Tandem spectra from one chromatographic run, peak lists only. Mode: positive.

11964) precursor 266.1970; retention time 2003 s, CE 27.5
59.050(100);161.060(92);97.008(89);159.117(82);203.107(78);87.045(76);101.060(64);97.006(56);115.076(56);72.003(40)

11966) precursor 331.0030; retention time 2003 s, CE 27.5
98.985(100);302.868(34);97.006(31);80.948(29);159.042(24);176.990(11);116.995(9);156.817(8);164.062(7)

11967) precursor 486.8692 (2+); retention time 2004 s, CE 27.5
350.892(100);220.935(77);90.977(57);288.922(37);97.006(36);282.906(26);410.950(23);743.876(21);353.391(18);218.794(17);120.223(17);382.708(16);79.433(15);215.505(15);145.969(15);334.986(15);119.024(15);70.999(14);69.499(14);157.296(14);156.909(14);87.774(13)

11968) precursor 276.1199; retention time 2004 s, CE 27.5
276.119(100);97.007(18);73.029(17);72.045(7);175.971(6);154.938(6);267.277(6);163.158(6);121.876(6);189.023(5)

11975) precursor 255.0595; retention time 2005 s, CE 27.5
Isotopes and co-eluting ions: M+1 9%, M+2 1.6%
255.059(100);97.007(59);195.138(55);95.086(34);98.985(33);81.071(24);237.185(23);86.997(19);69.071(19);75.933(19);107.087(19);126.009(18)

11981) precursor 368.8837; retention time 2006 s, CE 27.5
164.921(100);360.893(67);232.908(50);318.846(50);300.836(35);327.079(18);90.977(17);97.009(11);97.006(10);341.860(6);336.856(5);323.158(5);89.874(5);67.979(5);102.064(5)

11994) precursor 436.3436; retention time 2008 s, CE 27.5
368.823(100);232.908(44);97.007(41);164.921(38);318.846(31);360.893(25);90.977(19);220.935(15);149.024(13);300.833(10);407.472(10);321.678(9);122.869(9);229.853(9);94.000(9);187.165(8)

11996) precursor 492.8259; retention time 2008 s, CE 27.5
66.054(100);220.935(34);288.922(32);97.008(30);356.850(26);374.860(25);90.977(21);416.908(19);294.879(16);164.921(16);437.107(10);214.098(9);303.908(8)

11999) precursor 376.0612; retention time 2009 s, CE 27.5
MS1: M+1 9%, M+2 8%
97.008(100);238.900(43);164.921(41);155.974(40);324.682(39);225.098(39);315.858(38);113.024(37);80.886(35);286.170(35);65.043(34);53.961(31)

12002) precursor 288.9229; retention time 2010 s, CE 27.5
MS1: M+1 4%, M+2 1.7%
90.977(100);220.935(17)

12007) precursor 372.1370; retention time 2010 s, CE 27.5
66.021(100);97.006(40);66.019(37);98.985(28);174.993(26);327.079(16);90.977(14);368.118(13);208.846(13);56.932(12);102.080(11);54.060(10)

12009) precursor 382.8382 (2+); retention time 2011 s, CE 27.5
164.921(100);66.315(37);284.870(20);97.008(10);97.006(7);302.868(6);235.232(5);102.037(5);617.249(4);344.917(4);418.452(4);142.939(4);630.782(4);191.906(4);232.534(4);66.687(4);101.866(4);255.783(4);83.657(4);90.977(4);96.731(4);87.547(4);55.484(4);69.295(4);54.490(4);60.872(4);102.033(3)

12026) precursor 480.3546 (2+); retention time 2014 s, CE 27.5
97.008(100);90.977(56);587.201(34);819.161(31);435.784(30);622.429(29);300.917(29);883.990(29);404.611(29);334.109(28);178.729(27);208.785(26);78.964(26);91.113(25);297.186(25);74.754(25);98.944(25);88.594(24);165.837(23);211.913(22)

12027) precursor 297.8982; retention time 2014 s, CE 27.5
97.008(100);255.320(46);282.181(46);123.916(45);134.150(45);137.823(45);278.315(44);241.858(43);196.794(41);62.935(40)

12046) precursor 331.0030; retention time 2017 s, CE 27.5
98.985(100);302.868(42);97.008(37);159.042(24);176.989(22);80.949(17);126.891(8);309.749(8);240.049(8);142.917(8);291.297(8);88.922(8);177.187(8);99.079(7)

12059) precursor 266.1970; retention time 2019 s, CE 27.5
97.007(100);59.050(78);161.061(69);159.117(59);101.060(56);115.076(42);117.092(34);218.158(33);87.045(31);132.881(30);101.939(29);101.097(27);71.000(27);91.003(27)

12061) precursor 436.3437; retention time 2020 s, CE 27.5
368.823(100);164.921(73);232.908(44);318.845(35);149.024(25);360.893(23);220.935(23);97.006(22);97.009(20);90.977(18);300.836(18);183.157(12);407.728(12);432.278(12);306.274(11);341.867(11);190.226(11);104.930(10);115.918(10);215.138(10);59.894(10);88.040(10);93.928(9)

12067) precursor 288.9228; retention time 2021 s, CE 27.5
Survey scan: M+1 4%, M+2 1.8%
90.977(100);220.935(16);97.008(3)

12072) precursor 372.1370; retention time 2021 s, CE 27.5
97.009(100);174.992(99);327.080(93);97.006(83);98.985(76);133.086(55);355.176(45);80.948(44)

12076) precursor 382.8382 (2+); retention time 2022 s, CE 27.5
164.921(100);66.316(48);284.870(22);97.009(11);97.006(10);142.939(9);90.977(8);71.112(6);125.255(5);251.702(5);429.280(5);163.774(5);92.317(5);454.938(5);72.214(5);157.410(5);153.225(5);221.194(4);108.436(4);62.912(4);70.230(4);72.700(4)

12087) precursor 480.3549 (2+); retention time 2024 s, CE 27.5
90.977(100);97.006(90);832.280(74);282.906(74);468.926(65);842.072(64);308.220(64);323.086(63);154.352(62);285.432(62);97.009(60);438.154(56);406.137(56);297.772(55);85.765(55);167.384(54);71.724(53);75.712(51)

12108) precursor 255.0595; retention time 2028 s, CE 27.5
255.059(100);195.138(93);95.086(57);98.985(54);109.102(54);97.006(53);69.071(51);121.102(41);149.133(40);237.185(36);81.071(35);220.068(29);175.903(29);70.044(27);99.044(27);88.006(26);52.029(26);64.038(24)

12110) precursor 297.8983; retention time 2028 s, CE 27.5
97.009(100);97.006(98);274.830(60);87.112(54);245.840(47);87.886(46);68.044(40)

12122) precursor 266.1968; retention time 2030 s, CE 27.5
161.060(100);97.006(59);101.060(53);59.050(51);203.108(44);87.045(42);97.009(41);101.097(34);158.859(30);56.963(27);116.942(26);199.896(26)

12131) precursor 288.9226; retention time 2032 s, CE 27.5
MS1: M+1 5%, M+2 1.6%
90.977(100);220.935(14);97.008(3)

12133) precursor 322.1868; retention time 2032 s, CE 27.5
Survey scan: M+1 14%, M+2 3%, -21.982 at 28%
66.012(100);66.010(82);97.007(75);187.097(57);157.050(26);149.942(18);203.091(18);110.967(17);139.871(16);62.933(16);121.860(16);59.011(15)

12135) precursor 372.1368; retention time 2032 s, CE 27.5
66.005(100);66.003(74);327.078(38);98.985(36);174.992(36);97.006(36);97.009(32);310.304(17);128.981(15);88.909(15);54.041(14);89.886(14);51.029(14);56.013(13);67.083(12)

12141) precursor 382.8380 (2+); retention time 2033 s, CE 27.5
164.921(100);284.871(27);66.418(26);97.007(15);66.415(10);66.419(8);344.914(5);142.939(5);718.023(5);262.888(5);500.194(5);280.465(5);286.129(5);499.828(5);180.227(4);64.760(4);71.590(4);73.936(4);109.763(4);184.810(4);161.174(4);184.386(4);110.548(4);199.166(4);86.116(4);135.501(4);173.026(4);70.973(4)

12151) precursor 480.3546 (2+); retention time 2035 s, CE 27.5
97.008(100);90.977(60);416.681(50);576.427(44);208.856(42);342.963(42);604.033(41);164.921(41);915.413(39);307.354(39);807.781(39);220.935(38);205.231(38);97.005(37);83.320(37);862.697(36);696.122(36);131.754(35);113.803(35);68.988(35);71.848(34);76.777(31)

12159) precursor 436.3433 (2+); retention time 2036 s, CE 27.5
368.823(100);232.909(39);66.059(37);66.057(36);164.921(33);97.007(27);149.024(19);90.977(16);356.800(15);318.846(12);220.935(10);560.708(9);641.150(8);459.033(8);360.894(8);313.185(7);645.706(7);172.007(7);65.413(7);466.213(7);268.241(7);112.601(6);129.496(6);123.024(6);347.022(6);88.354(6);168.967(6);94.594(6)

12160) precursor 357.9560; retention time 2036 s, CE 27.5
91.055(100);97.007(70);149.024(69);80.949(25);223.931(24);190.226(23);248.041(22);190.017(20);55.086(19)

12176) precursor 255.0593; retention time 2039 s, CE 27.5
255.059(100);97.007(88);195.138(85);95.086(67);81.071(51);109.102(44);121.102(36);139.989(31);53.978(27);166.798(26)

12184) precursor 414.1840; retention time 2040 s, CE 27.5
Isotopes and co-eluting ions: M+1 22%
90.977(100);97.009(93);97.006(77);327.079(76);132.946(56);208.221(56);190.178(54);108.850(53);124.900(51)

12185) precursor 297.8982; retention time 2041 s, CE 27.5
97.008(100);97.005(36);133.853(35);54.007(31);55.003(30);54.930(30)

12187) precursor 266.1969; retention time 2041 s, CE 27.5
87.045(100);101.060(95);97.008(88);59.050(79);159.117(63);203.106(60);161.060(47);162.874(40);115.076(40);63.988(35);71.962(32)

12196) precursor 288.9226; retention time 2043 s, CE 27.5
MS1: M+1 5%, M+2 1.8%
90.977(100);220.935(16);66.005(10);97.008(3)

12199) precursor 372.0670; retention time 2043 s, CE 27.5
66.010(100);174.993(22);98.985(20);97.009(19);97.006(18);327.079(14);69.095(9);359.728(9);238.185(8);313.832(8);146.967(8);208.011(8);272.001(7)

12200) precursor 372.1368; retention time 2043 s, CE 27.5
97.008(100);327.079(65);174.992(63);98.985(53);90.977(51);164.921(48);97.006(46);145.894(35);124.038(34);166.098(34);353.417(30);109.043(30)

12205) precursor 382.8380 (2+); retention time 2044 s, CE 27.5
164.921(100);66.417(32);284.870(20);97.007(13);66.419(9);66.415(8);757.848(5);691.127(5);177.534(5);336.055(5);114.590(5);204.878(5);138.974(5);443.990(5);371.980(4);74.017(4);61.593(4);661.705(4);406.498(4);194.720(4);77.624(4);85.338(4);159.656(4);103.465(4)

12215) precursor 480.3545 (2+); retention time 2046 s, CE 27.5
90.977(100);97.006(74);702.459(43);959.240(42);883.751(40);943.204(39);282.906(37);294.266(36);458.949(35);401.240(35);120.582(33);841.402(33);205.168(33);416.289(33);258.788(32);85.148(31);83.961(31);217.307(30);114.908(30);85.135(30);97.009(29);108.348(29);100.724(28)

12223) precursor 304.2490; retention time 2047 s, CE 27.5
97.007(100);90.977(53);164.921(24);111.117(23);210.989(22);127.010(21);252.854(19);61.048(15)

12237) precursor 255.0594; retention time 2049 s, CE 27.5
255.059(100);97.008(77);195.138(71);81.071(60);98.985(41);69.071(40);95.086(36);190.117(35);86.915(27)

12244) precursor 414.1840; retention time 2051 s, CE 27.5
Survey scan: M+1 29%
327.078(100);97.008(100);80.949(73);216.094(46);74.068(46);90.977(46);305.708(43);217.905(43);403.975(42);271.986(42);111.941(41);103.891(41);58.901(40);133.961(40);72.886(39)

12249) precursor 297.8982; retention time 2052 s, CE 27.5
97.008(100);170.974(37);294.261(33);211.762(33);131.032(32);59.035(30);85.114(28)

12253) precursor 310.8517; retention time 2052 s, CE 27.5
164.921(100);97.006(9);90.977(8);262.962(5);104.936(4);97.009(4);106.142(4);103.135(4);106.139(4);72.974(4)

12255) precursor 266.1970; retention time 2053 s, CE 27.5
161.060(100);97.006(95);87.045(91);159.117(86);115.076(73);101.060(69);59.050(60);84.942(43);203.107(42);97.009(41);57.081(41);64.059(36);69.043(36);110.029(33)

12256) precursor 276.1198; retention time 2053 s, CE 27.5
276.120(100);73.029(29);97.006(15);97.009(12);233.134(7);189.907(7);215.811(7);120.996(6);75.926(6)

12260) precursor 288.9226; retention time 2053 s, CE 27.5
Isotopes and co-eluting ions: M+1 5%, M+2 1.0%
90.977(100);220.935(18)

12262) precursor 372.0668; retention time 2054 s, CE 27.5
66.012(100);66.010(71);97.007(49);327.078(31);97.010(23);90.977(22);98.985(20);174.992(17);351.860(15);338.286(15);169.794(14);103.124(14);259.226(13);310.965(12)

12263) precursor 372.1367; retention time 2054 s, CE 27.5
97.008(100);98.985(88);327.077(67);90.977(60);251.000(53);174.993(42);97.005(38);235.051(37);94.070(33);138.818(31);50.987(29)

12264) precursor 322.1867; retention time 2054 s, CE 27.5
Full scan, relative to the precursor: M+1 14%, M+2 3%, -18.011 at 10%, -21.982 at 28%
97.008(100);187.097(59);157.050(34);261.800(34);112.087(33);207.799(31);180.895(31);99.948(29);215.980(29);132.075(28)

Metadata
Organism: Homo sapiens
Mass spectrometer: Thermo Q Exactive Orbitrap
Preparation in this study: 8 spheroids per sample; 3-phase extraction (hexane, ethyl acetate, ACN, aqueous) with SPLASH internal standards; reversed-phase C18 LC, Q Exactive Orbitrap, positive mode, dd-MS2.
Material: Adipocyte spheroids
Time: day 12
Extract: hexane phase
Treatment: adipogenic differentiation cocktail
Strain: TERT-hWA
Method: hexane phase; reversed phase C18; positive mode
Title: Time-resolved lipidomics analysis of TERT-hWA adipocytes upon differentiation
